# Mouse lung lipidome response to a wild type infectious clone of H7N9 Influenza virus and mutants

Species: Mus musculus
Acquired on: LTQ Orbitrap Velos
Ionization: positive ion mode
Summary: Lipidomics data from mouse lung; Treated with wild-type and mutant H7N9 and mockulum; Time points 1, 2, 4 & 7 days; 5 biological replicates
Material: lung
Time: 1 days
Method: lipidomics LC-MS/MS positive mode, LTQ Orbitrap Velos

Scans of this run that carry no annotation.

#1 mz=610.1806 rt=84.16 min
|m/z|интенсивность|
|:-:|:-:|
|285.008|100|
|355.068|95|
|221.083|53|
|299.060|46|
|149.044|42|
|281.050|29|
|400.983|25|
|283.262|25|
|239.093|24|
|418.994|16|

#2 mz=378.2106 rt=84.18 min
|m/z|интенсивность|
|:-:|:-:|
|123.080|100|
|360.276|76|
|97.065|72|
|95.085|62|
|141.089|47|
|121.101|45|
|164.107|45|
|318.232|40|
|360.220|39|
|123.115|38|

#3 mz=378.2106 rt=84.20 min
|m/z|интенсивность|
|:-:|:-:|
|360.277|100|
|361.174|52|
|318.276|23|
|320.213|17|
|115.055|13|
|100.130|12|
|359.318|12|
|141.033|12|
|333.366|10|
|113.076|10|

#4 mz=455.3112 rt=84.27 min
|m/z|интенсивность|
|:-:|:-:|
|437.284|100|
|395.236|45|
|329.229|40|
|438.382|34|
|315.229|34|
|381.191|24|
|325.185|19|
|323.239|18|
|413.233|17|
|397.380|17|

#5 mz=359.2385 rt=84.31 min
|m/z|интенсивность|
|:-:|:-:|
|341.195|100|
|342.245|40|
|314.276|20|
|271.118|19|
|313.254|16|
|285.002|16|
|123.065|15|
|299.080|13|
|195.116|13|
|237.112|9|

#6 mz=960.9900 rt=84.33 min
|m/z|интенсивность|
|:-:|:-:|
|943.975|100|
|942.972|72|
|925.971|58|
|902.861|46|
|901.029|21|
|756.820|16|
|900.318|13|
|841.705|13|
|875.796|13|
|870.950|11|

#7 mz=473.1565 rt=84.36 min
|m/z|интенсивность|
|:-:|:-:|
|195.035|100|
|237.082|29|
|103.075|17|
|116.967|15|
|417.215|15|
|267.118|10|
|361.154|9|
|255.119|7|
|296.939|7|
|123.040|6|

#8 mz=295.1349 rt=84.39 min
|m/z|интенсивность|
|:-:|:-:|
|237.104|100|
|277.221|94|
|235.102|16|
|123.124|11|
|259.303|9|
|149.110|7|
|137.171|6|
|267.271|6|
|263.294|6|
|249.260|6|

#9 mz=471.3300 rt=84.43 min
|m/z|интенсивность|
|:-:|:-:|
|453.375|100|
|411.187|52|
|271.220|44|
|397.203|39|
|270.237|32|
|454.281|31|
|331.090|28|
|281.163|27|
|413.296|24|
|339.164|21|

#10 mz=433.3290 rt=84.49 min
|m/z|интенсивность|
|:-:|:-:|
|98.984|100|
|149.022|39|
|210.949|17|
|208.952|15|

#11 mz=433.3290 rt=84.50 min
|m/z|интенсивность|
|:-:|:-:|
|289.068|100|
|275.086|99|
|141.036|63|
|127.088|59|
|320.933|51|
|322.889|39|
|85.115|34|
|293.129|29|
|148.986|24|
|307.161|23|

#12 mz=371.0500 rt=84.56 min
|m/z|интенсивность|
|:-:|:-:|
|259.130|100|
|329.041|87|
|353.238|43|
|355.107|40|
|128.944|34|
|147.050|30|
|241.189|27|
|195.016|15|
|354.215|13|
|311.202|13|

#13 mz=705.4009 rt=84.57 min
|m/z|интенсивность|
|:-:|:-:|
|259.063|100|
|469.327|32|
|184.072|25|
|579.353|13|
|195.099|10|
|453.219|10|
|181.084|7|
|123.040|7|
|185.077|5|
|434.091|5|

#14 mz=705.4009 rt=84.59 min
|m/z|интенсивность|
|:-:|:-:|
|469.362|100|
|259.011|58|
|687.645|18|
|579.483|14|
|645.588|8|
|686.889|6|
|647.618|4|
|617.506|4|

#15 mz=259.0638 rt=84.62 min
|m/z|интенсивность|
|:-:|:-:|
|241.188|100|
|216.993|83|
|242.117|43|
|156.934|25|
|231.252|25|
|199.220|23|
|201.221|14|
|135.113|13|
|203.210|13|
|223.118|13|

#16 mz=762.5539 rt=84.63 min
|m/z|интенсивность|
|:-:|:-:|
|100.112|100|
|184.072|59|
|551.326|13|
|607.389|11|
|495.263|7|

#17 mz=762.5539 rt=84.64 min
|m/z|интенсивность|
|:-:|:-:|
|663.485|100|
|184.075|15|
|607.420|7|
|744.716|6|

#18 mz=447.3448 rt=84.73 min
|m/z|интенсивность|
|:-:|:-:|
|289.131|100|
|141.090|64|
|307.135|28|
|99.099|16|
|149.032|6|

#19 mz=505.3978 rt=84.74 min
|m/z|интенсивность|
|:-:|:-:|
|487.461|100|
|445.373|45|
|447.190|38|
|488.341|26|
|460.398|24|
|486.748|21|
|417.393|20|
|415.358|14|
|283.054|11|
|496.796|10|

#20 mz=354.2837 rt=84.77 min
|m/z|интенсивность|
|:-:|:-:|
|103.056|100|
|175.033|70|
|337.196|31|
|336.298|6|

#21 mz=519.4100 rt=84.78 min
|m/z|интенсивность|
|:-:|:-:|
|501.434|100|
|459.398|37|
|502.344|20|
|461.333|18|
|431.374|15|
|503.148|15|
|483.411|11|
|445.328|11|
|500.599|10|
|473.465|10|

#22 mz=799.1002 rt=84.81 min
|m/z|интенсивность|
|:-:|:-:|
|781.752|100|
|739.708|90|
|780.721|71|
|740.693|37|
|738.726|30|
|755.686|21|
|741.689|19|
|525.581|16|
|763.659|16|
|754.933|15|

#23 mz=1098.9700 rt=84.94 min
|m/z|интенсивность|
|:-:|:-:|
|1081.006|100|
|904.939|78|
|1039.110|18|
|1080.061|11|
|1082.264|10|
|1064.020|7|
|1010.764|6|
|936.577|5|
|1013.787|5|
|1063.199|5|

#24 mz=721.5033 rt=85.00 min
|m/z|интенсивность|
|:-:|:-:|
|661.594|100|
|703.368|93|
|663.408|42|
|623.594|29|
|647.360|27|
|589.447|19|
|704.063|19|
|547.437|18|
|485.421|18|
|475.390|15|

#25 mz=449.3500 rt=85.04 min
|m/z|интенсивность|
|:-:|:-:|
|449.357|100|
|123.116|16|
|150.025|15|
|109.101|15|
|431.315|15|
|149.022|14|
|431.365|14|
|95.085|14|
|123.042|9|
|361.294|9|

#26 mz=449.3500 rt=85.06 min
|m/z|интенсивность|
|:-:|:-:|
|291.175|100|
|290.228|92|
|431.450|82|
|141.102|81|
|142.109|62|
|289.307|43|
|309.208|32|
|389.314|32|
|308.219|30|
|85.105|23|

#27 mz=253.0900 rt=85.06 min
|m/z|интенсивность|
|:-:|:-:|
|168.983|100|
|108.926|53|
|211.030|22|
|132.962|18|
|126.937|12|
|116.967|6|
|195.035|6|
|100.112|6|
|150.973|4|
|179.067|4|

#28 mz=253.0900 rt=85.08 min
|m/z|интенсивность|
|:-:|:-:|
|210.991|100|
|235.182|79|
|195.006|20|
|193.125|13|
|217.213|13|
|169.029|10|
|207.257|10|
|179.101|8|
|225.093|7|
|197.197|5|

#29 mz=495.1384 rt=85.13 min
|m/z|интенсивность|
|:-:|:-:|
|259.064|100|
|439.201|24|
|383.139|12|

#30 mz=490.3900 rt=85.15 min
|m/z|интенсивность|
|:-:|:-:|
|100.112|100|
|195.036|5|
|97.064|5|
|305.240|5|
|479.254|4|

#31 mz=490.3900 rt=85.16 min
|m/z|интенсивность|
|:-:|:-:|
|472.361|100|
|391.318|58|
|473.382|58|
|445.459|36|
|455.215|23|
|432.331|22|
|430.301|17|
|454.229|17|
|360.428|14|
|402.078|14|

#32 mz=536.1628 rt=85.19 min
|m/z|интенсивность|
|:-:|:-:|
|299.060|100|
|281.050|74|
|149.044|67|
|344.975|37|
|167.054|15|
|415.035|14|
|359.027|12|
|221.083|11|
|417.855|9|
|326.964|9|

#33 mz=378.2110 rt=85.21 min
|m/z|интенсивность|
|:-:|:-:|
|360.252|100|
|109.101|99|
|360.289|95|
|95.085|87|
|97.064|83|
|359.260|80|
|174.191|74|
|235.215|67|
|198.872|65|
|337.775|64|

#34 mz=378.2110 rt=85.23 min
|m/z|интенсивность|
|:-:|:-:|
|360.286|100|
|361.264|74|
|343.136|24|
|320.204|20|
|99.137|19|
|318.314|19|
|319.081|18|
|113.082|17|
|317.352|17|
|333.252|17|

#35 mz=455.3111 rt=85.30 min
|m/z|интенсивность|
|:-:|:-:|
|437.310|100|
|395.207|57|
|438.309|41|
|315.259|37|
|367.264|24|
|329.245|22|
|267.166|22|
|381.236|21|
|325.219|19|
|419.344|17|

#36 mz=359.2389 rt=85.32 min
|m/z|интенсивность|
|:-:|:-:|
|341.420|100|
|299.122|50|
|285.233|33|
|342.309|28|
|313.218|22|
|314.177|21|
|123.046|20|
|255.067|19|
|237.060|18|
|317.122|16|

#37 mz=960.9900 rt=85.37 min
|m/z|интенсивность|
|:-:|:-:|
|943.953|100|
|960.980|74|
|925.857|42|
|903.045|32|
|942.920|30|
|900.816|23|
|924.889|6|
|798.221|5|
|901.524|5|
|842.884|5|

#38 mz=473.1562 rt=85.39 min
|m/z|интенсивность|
|:-:|:-:|
|195.035|100|
|237.082|39|
|103.075|20|
|417.217|18|
|116.967|14|
|361.155|10|
|296.940|9|
|267.119|9|
|123.041|8|
|325.162|7|

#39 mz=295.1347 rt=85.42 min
|m/z|интенсивность|
|:-:|:-:|
|237.083|100|
|277.200|84|
|235.098|18|
|259.220|16|
|278.207|9|
|149.075|8|
|253.075|8|
|123.150|7|
|267.113|6|
|221.230|6|

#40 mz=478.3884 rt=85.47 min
|m/z|интенсивность|
|:-:|:-:|
|433.268|100|
|460.421|17|
|418.290|6|
|461.372|6|

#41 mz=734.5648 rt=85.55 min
|m/z|интенсивность|
|:-:|:-:|
|184.019|100|
|716.653|11|
|717.583|6|

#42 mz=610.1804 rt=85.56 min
|m/z|интенсивность|
|:-:|:-:|
|355.068|100|
|285.008|29|
|221.083|27|
|299.060|17|
|149.044|16|
|281.050|15|
|239.094|12|
|283.262|11|
|400.983|11|
|415.035|8|

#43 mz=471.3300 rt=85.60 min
|m/z|интенсивность|
|:-:|:-:|
|453.324|100|
|411.300|38|
|383.263|37|
|454.263|36|
|397.272|28|
|339.249|26|
|271.312|25|
|270.272|25|
|331.206|22|
|341.134|22|

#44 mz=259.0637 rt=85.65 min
|m/z|интенсивность|
|:-:|:-:|
|241.113|100|
|217.079|41|
|199.147|29|
|242.166|29|
|175.176|19|
|203.140|17|
|157.003|12|
|201.170|11|
|177.195|10|
|227.270|10|

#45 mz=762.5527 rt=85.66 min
|m/z|интенсивность|
|:-:|:-:|
|100.112|100|
|184.072|67|
|551.326|15|
|607.388|11|
|495.263|7|

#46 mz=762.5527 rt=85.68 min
|m/z|интенсивность|
|:-:|:-:|
|663.508|100|
|184.025|13|
|607.399|9|
|744.783|6|

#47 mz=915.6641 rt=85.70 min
|m/z|интенсивность|
|:-:|:-:|
|469.372|100|
|897.860|10|
|855.744|9|
|897.052|5|

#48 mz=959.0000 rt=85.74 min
|m/z|интенсивность|
|:-:|:-:|
|940.900|100|
|900.978|75|
|941.788|67|
|898.945|55|
|870.740|27|
|601.575|17|
|922.894|17|
|764.952|16|
|758.463|14|
|914.101|13|

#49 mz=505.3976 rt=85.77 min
|m/z|интенсивность|
|:-:|:-:|
|487.431|100|
|445.432|48|
|447.181|24|
|496.969|20|
|417.301|14|
|488.582|14|
|423.235|13|
|459.438|11|
|431.209|11|
|486.778|10|

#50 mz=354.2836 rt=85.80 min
|m/z|интенсивность|
|:-:|:-:|
|103.055|100|
|175.024|69|
|337.217|31|
|336.379|6|

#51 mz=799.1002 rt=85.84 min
|m/z|интенсивность|
|:-:|:-:|
|781.716|100|
|739.631|92|
|780.816|52|
|740.659|38|
|738.612|22|
|763.562|20|
|605.063|19|
|711.515|19|
|525.483|18|
|429.087|18|

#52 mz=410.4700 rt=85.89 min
|m/z|интенсивность|
|:-:|:-:|
|392.310|100|
|216.967|79|
|393.248|69|
|350.192|31|
|374.283|18|
|369.112|17|
|352.214|16|
|365.262|11|
|351.102|10|
|311.253|10|

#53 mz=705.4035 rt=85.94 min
|m/z|интенсивность|
|:-:|:-:|
|259.064|100|
|184.072|37|
|181.083|15|
|453.214|14|
|469.324|13|
|195.098|12|
|123.041|11|
|512.890|9|
|253.141|9|
|327.073|8|

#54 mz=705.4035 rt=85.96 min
|m/z|интенсивность|
|:-:|:-:|
|469.330|100|
|258.976|57|
|687.659|19|
|579.384|13|
|645.518|7|

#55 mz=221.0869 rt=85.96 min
|m/z|интенсивность|
|:-:|:-:|
|221.087|100|
|118.983|59|
|161.030|42|
|179.040|14|
|104.968|6|
|116.968|5|
|132.999|4|
|160.926|3|
|102.952|3|

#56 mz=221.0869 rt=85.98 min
|m/z|интенсивность|
|:-:|:-:|
|203.134|100|
|161.100|35|
|163.158|22|
|175.182|13|
|179.088|10|
|193.201|10|
|119.074|8|
|165.100|8|
|133.108|7|
|177.214|7|

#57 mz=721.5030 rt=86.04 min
|m/z|интенсивность|
|:-:|:-:|
|703.558|100|
|661.502|75|
|663.512|33|
|623.613|26|
|647.513|24|
|573.359|23|
|591.399|22|
|687.441|21|
|704.436|21|
|685.593|20|

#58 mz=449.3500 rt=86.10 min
|m/z|интенсивность|
|:-:|:-:|
|291.155|100|
|290.201|94|
|431.360|79|
|141.077|75|
|142.087|71|
|289.256|36|
|309.217|31|
|389.322|31|
|308.209|26|
|85.105|26|

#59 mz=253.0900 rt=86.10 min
|m/z|интенсивность|
|:-:|:-:|
|168.983|100|
|108.926|57|
|211.030|21|
|132.962|18|
|126.936|13|
|100.112|8|
|116.967|6|
|179.067|6|
|195.035|5|
|150.973|5|

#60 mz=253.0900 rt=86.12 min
|m/z|интенсивность|
|:-:|:-:|
|210.983|100|
|235.153|58|
|195.056|18|
|193.158|14|
|217.140|13|
|169.036|9|
|207.192|9|
|179.130|5|
|123.044|5|
|225.198|4|

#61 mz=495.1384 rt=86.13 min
|m/z|интенсивность|
|:-:|:-:|
|259.064|100|
|439.201|21|
|383.139|11|

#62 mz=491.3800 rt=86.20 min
|m/z|интенсивность|
|:-:|:-:|
|473.354|100|
|431.318|36|
|433.340|17|
|417.305|14|
|403.307|13|
|391.398|10|
|474.362|10|
|483.167|9|
|392.326|9|
|450.103|9|

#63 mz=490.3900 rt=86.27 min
|m/z|интенсивность|
|:-:|:-:|
|472.354|100|
|391.350|68|
|473.390|51|
|445.356|36|
|430.397|24|
|450.028|19|
|455.224|18|
|432.397|14|
|431.317|14|
|444.456|8|

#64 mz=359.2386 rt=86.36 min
|m/z|интенсивность|
|:-:|:-:|
|341.194|100|
|342.166|74|
|271.134|44|
|299.117|30|
|313.273|28|
|314.293|21|
|317.127|20|
|323.103|19|
|237.084|17|
|301.250|17|

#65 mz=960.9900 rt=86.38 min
|m/z|интенсивность|
|:-:|:-:|
|943.898|100|
|942.850|45|
|925.926|40|
|902.999|28|
|900.893|13|
|901.687|11|
|952.405|9|
|567.255|6|
|924.995|6|
|697.472|6|

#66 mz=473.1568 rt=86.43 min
|m/z|интенсивность|
|:-:|:-:|
|195.035|100|
|237.082|33|
|103.075|25|
|417.216|17|
|116.967|16|
|267.119|14|
|296.941|12|
|361.157|11|
|209.078|9|
|255.119|8|

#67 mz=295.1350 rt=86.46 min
|m/z|интенсивность|
|:-:|:-:|
|237.068|100|
|277.167|70|
|235.153|14|
|259.248|13|
|123.059|7|
|149.100|7|
|249.219|7|
|278.184|6|
|253.146|6|
|238.089|5|

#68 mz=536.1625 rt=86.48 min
|m/z|интенсивность|
|:-:|:-:|
|299.060|100|
|281.050|70|
|149.044|65|
|344.975|32|
|415.035|17|
|167.055|15|
|221.083|13|
|359.027|12|
|417.855|9|
|223.062|7|

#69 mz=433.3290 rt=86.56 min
|m/z|интенсивность|
|:-:|:-:|
|98.984|100|
|149.022|36|
|210.949|17|
|208.952|11|

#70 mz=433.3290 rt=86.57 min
|m/z|интенсивность|
|:-:|:-:|
|275.102|100|
|289.073|96|
|141.083|58|
|127.033|55|
|320.897|51|
|322.926|39|
|293.159|32|
|307.174|27|
|415.450|24|
|148.965|21|

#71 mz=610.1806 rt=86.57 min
|m/z|интенсивность|
|:-:|:-:|
|355.068|100|
|285.008|29|
|221.083|26|
|299.060|18|
|281.050|15|
|149.044|15|
|239.094|13|
|283.262|10|
|400.983|10|
|415.035|9|

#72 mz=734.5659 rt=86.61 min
|m/z|интенсивность|
|:-:|:-:|
|183.990|100|
|716.670|8|
|674.616|4|

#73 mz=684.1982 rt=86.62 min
|m/z|интенсивность|
|:-:|:-:|
|359.027|100|
|341.016|59|
|149.044|47|
|225.042|44|
|221.083|36|
|285.008|36|
|355.068|25|
|299.060|19|
|239.093|18|
|281.049|13|

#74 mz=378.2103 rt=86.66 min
|m/z|интенсивность|
|:-:|:-:|
|360.253|100|
|361.256|45|
|318.183|30|
|320.071|21|
|319.149|16|
|343.245|16|
|336.214|15|
|315.228|12|
|100.135|10|
|333.230|10|

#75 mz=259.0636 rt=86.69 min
|m/z|интенсивность|
|:-:|:-:|
|241.102|100|
|242.119|65|
|217.008|60|
|199.133|40|
|156.971|23|
|189.223|18|
|227.269|17|
|215.221|16|
|203.210|14|
|223.171|12|

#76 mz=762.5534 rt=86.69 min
|m/z|интенсивность|
|:-:|:-:|
|100.112|100|
|184.072|66|
|551.325|15|
|607.389|11|
|495.263|8|

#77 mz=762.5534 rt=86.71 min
|m/z|интенсивность|
|:-:|:-:|
|663.456|100|
|183.993|14|
|607.438|8|
|744.631|8|

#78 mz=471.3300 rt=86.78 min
|m/z|интенсивность|
|:-:|:-:|
|453.372|100|
|383.262|41|
|411.348|38|
|331.250|33|
|454.396|26|
|413.270|26|
|283.234|25|
|341.112|23|
|397.222|23|
|330.274|20|

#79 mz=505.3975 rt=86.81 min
|m/z|интенсивность|
|:-:|:-:|
|487.506|100|
|445.412|40|
|447.160|29|
|488.399|18|
|417.086|18|
|496.889|15|
|431.434|11|
|459.441|11|
|460.390|10|
|373.267|10|

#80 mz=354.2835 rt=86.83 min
|m/z|интенсивность|
|:-:|:-:|
|103.062|100|
|175.024|71|
|337.191|29|
|336.377|7|

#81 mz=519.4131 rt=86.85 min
|m/z|интенсивность|
|:-:|:-:|
|501.456|100|
|459.350|41|
|461.406|27|
|502.379|24|
|445.390|21|
|387.205|21|
|255.078|16|
|431.411|13|
|313.128|13|
|474.423|12|

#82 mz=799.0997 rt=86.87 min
|m/z|интенсивность|
|:-:|:-:|
|781.828|100|
|780.812|88|
|739.692|76|
|740.828|46|
|755.611|36|
|738.365|22|
|741.713|20|
|429.295|19|
|711.544|17|
|683.535|16|

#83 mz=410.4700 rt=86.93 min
|m/z|интенсивность|
|:-:|:-:|
|392.260|100|
|216.952|87|
|393.264|69|
|350.402|28|
|374.328|15|
|100.138|14|
|336.310|14|
|352.264|14|
|322.343|11|
|351.280|11|

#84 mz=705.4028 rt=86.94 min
|m/z|интенсивность|
|:-:|:-:|
|259.063|100|
|469.326|27|
|184.072|21|
|579.356|11|
|705.396|10|
|181.082|9|
|453.216|9|
|123.041|6|
|253.137|5|

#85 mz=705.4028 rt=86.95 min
|m/z|интенсивность|
|:-:|:-:|
|469.347|100|
|259.002|58|
|687.707|13|
|645.592|8|
|579.435|6|
|631.493|5|

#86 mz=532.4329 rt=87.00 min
|m/z|интенсивность|
|:-:|:-:|
|100.112|100|
|472.876|32|
|133.085|17|
|277.215|14|
|490.883|13|
|297.057|13|
|237.037|12|
|320.916|9|
|302.904|9|
|413.864|9|

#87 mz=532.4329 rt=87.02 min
|m/z|интенсивность|
|:-:|:-:|
|515.392|100|
|514.490|53|
|433.332|23|
|472.022|16|
|474.038|9|
|447.084|9|
|475.095|8|
|488.482|8|
|402.258|7|
|444.443|7|

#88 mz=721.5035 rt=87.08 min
|m/z|интенсивность|
|:-:|:-:|
|703.797|100|
|661.486|70|
|591.315|30|
|703.017|29|
|623.631|23|
|184.110|19|
|663.491|19|
|485.290|18|
|533.444|18|
|685.610|14|

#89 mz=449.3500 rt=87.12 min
|m/z|интенсивность|
|:-:|:-:|
|449.354|100|
|431.312|17|
|149.022|17|
|431.340|15|
|123.116|13|
|150.026|13|
|109.101|10|
|95.085|10|
|151.027|10|
|354.918|8|

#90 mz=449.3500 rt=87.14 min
|m/z|интенсивность|
|:-:|:-:|
|290.116|100|
|291.155|97|
|431.350|90|
|141.065|80|
|142.083|59|
|309.241|37|
|289.001|36|
|389.287|34|
|308.256|28|
|85.071|26|

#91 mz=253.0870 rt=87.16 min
|m/z|интенсивность|
|:-:|:-:|
|211.002|100|
|235.189|58|
|195.051|20|
|217.153|17|
|193.139|13|
|168.963|9|
|207.252|9|

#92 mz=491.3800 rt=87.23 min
|m/z|интенсивность|
|:-:|:-:|
|473.343|100|
|431.206|39|
|455.258|16|
|403.159|16|
|474.452|15|
|433.302|12|
|450.047|10|
|417.233|9|
|391.394|8|
|329.131|7|

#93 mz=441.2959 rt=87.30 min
|m/z|интенсивность|
|:-:|:-:|
|423.301|100|
|381.206|70|
|424.233|49|
|315.141|36|
|311.095|35|
|283.109|34|
|309.136|31|
|353.194|31|
|269.208|25|
|367.145|24|

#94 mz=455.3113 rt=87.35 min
|m/z|интенсивность|
|:-:|:-:|
|437.277|100|
|395.225|52|
|438.325|38|
|397.181|33|
|315.137|30|
|267.158|27|
|329.204|24|
|381.254|21|
|325.135|21|
|209.077|18|

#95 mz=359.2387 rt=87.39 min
|m/z|интенсивность|
|:-:|:-:|
|341.236|100|
|342.156|52|
|314.195|30|
|271.136|29|
|299.112|25|
|285.174|23|
|123.029|21|
|301.136|18|
|317.137|15|
|211.043|15|

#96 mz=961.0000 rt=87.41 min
|m/z|интенсивность|
|:-:|:-:|
|943.827|100|
|925.833|38|
|942.873|25|
|902.873|19|
|900.708|15|
|925.208|15|
|873.612|11|
|756.529|8|
|916.815|8|
|901.944|7|

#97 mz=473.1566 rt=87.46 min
|m/z|интенсивность|
|:-:|:-:|
|195.035|100|
|237.082|42|
|103.075|25|
|296.940|18|
|417.216|15|
|267.119|14|
|116.968|13|
|361.157|11|
|255.119|10|
|281.134|8|

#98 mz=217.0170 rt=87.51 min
|m/z|интенсивность|
|:-:|:-:|
|199.103|100|
|157.098|90|
|173.104|85|
|176.025|71|
|154.983|47|
|175.124|32|
|157.905|26|
|200.116|13|
|111.095|11|
|129.061|10|

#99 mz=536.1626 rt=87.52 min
|m/z|интенсивность|
|:-:|:-:|
|299.061|100|
|281.050|77|
|149.044|71|
|344.975|36|
|415.035|19|
|167.055|16|
|359.027|13|
|221.083|12|
|341.016|9|
|417.856|9|

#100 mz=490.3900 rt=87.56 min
|m/z|интенсивность|
|:-:|:-:|
|472.395|100|
|391.264|57|
|473.289|42|
|445.429|37|
|430.286|36|
|455.226|23|
|432.406|20|
|431.228|15|
|454.358|14|
|427.334|13|

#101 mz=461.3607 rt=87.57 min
|m/z|интенсивность|
|:-:|:-:|
|149.023|100|
|255.119|16|
|181.083|10|
|269.133|7|
|387.167|7|
|100.111|6|
|443.351|4|
|197.077|4|

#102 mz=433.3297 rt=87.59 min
|m/z|интенсивность|
|:-:|:-:|
|98.984|100|
|149.023|45|
|210.949|15|
|208.952|14|

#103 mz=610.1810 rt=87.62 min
|m/z|интенсивность|
|:-:|:-:|
|355.068|100|
|285.008|31|
|221.083|29|
|299.060|18|
|149.044|16|
|281.050|14|
|239.094|13|
|400.982|11|
|283.262|10|
|415.034|7|

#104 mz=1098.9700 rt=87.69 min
|m/z|интенсивность|
|:-:|:-:|
|904.990|100|
|1081.185|79|
|1080.514|17|
|1082.189|13|
|1013.379|9|
|903.919|8|
|1039.033|7|
|736.748|6|
|1037.563|6|
|994.392|6|

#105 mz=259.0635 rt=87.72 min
|m/z|интенсивность|
|:-:|:-:|
|217.045|100|
|241.165|58|
|242.130|46|
|156.970|40|
|213.256|21|
|199.189|16|
|227.233|14|
|203.041|10|
|153.188|10|
|240.045|10|

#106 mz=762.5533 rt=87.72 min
|m/z|интенсивность|
|:-:|:-:|
|100.112|100|
|184.072|64|
|551.325|13|
|607.388|11|
|495.263|6|

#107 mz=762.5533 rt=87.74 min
|m/z|интенсивность|
|:-:|:-:|
|663.497|100|
|183.993|14|
|607.467|10|
|744.675|8|
|745.743|4|

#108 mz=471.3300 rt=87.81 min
|m/z|интенсивность|
|:-:|:-:|
|453.341|100|
|454.335|48|
|411.336|45|
|413.307|44|
|271.278|43|
|331.247|43|
|383.274|35|
|397.279|33|
|270.284|29|
|281.134|27|

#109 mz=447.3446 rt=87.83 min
|m/z|интенсивность|
|:-:|:-:|
|289.186|100|
|141.085|84|
|307.203|39|
|148.985|8|

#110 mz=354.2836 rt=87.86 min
|m/z|интенсивность|
|:-:|:-:|
|103.050|100|
|175.069|68|
|337.231|30|
|336.353|7|

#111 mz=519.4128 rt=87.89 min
|m/z|интенсивность|
|:-:|:-:|
|501.364|100|
|459.364|27|
|461.158|17|
|445.351|15|
|502.459|13|
|255.092|12|
|457.445|9|
|431.415|9|
|474.349|9|
|387.227|8|

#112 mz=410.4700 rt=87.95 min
|m/z|интенсивность|
|:-:|:-:|
|410.465|100|
|392.338|13|
|216.942|10|
|393.309|7|
|350.204|4|
|374.280|2|
|351.179|2|
|336.280|2|
|375.364|1|
|352.178|1|

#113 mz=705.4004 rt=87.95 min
|m/z|интенсивность|
|:-:|:-:|
|259.064|100|
|469.326|25|
|184.073|19|
|579.355|12|
|181.083|6|
|123.042|6|
|453.220|5|
|137.056|5|
|253.140|4|

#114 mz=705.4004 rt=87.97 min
|m/z|интенсивность|
|:-:|:-:|
|469.382|100|
|259.029|58|
|687.558|16|
|645.548|10|
|579.385|7|

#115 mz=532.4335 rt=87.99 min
|m/z|интенсивность|
|:-:|:-:|
|100.112|100|
|472.873|34|
|133.085|14|
|277.216|13|
|490.885|13|
|345.923|10|
|297.057|10|
|448.803|9|
|286.912|8|
|473.875|8|

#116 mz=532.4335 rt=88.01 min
|m/z|интенсивность|
|:-:|:-:|
|515.368|100|
|514.434|50|
|433.314|25|
|474.255|13|
|472.332|13|
|458.337|8|
|447.246|7|
|469.327|7|
|445.307|6|
|475.239|5|

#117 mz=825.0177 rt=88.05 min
|m/z|интенсивность|
|:-:|:-:|
|766.913|100|
|551.517|87|
|765.642|57|
|630.992|45|
|807.727|40|
|806.700|24|
|537.630|17|
|565.605|17|
|579.369|13|
|767.753|11|

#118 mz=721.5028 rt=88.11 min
|m/z|интенсивность|
|:-:|:-:|
|661.574|100|
|703.619|81|
|702.758|37|
|647.446|36|
|663.410|36|
|704.630|26|
|636.342|23|
|623.740|23|
|591.472|23|
|633.542|22|
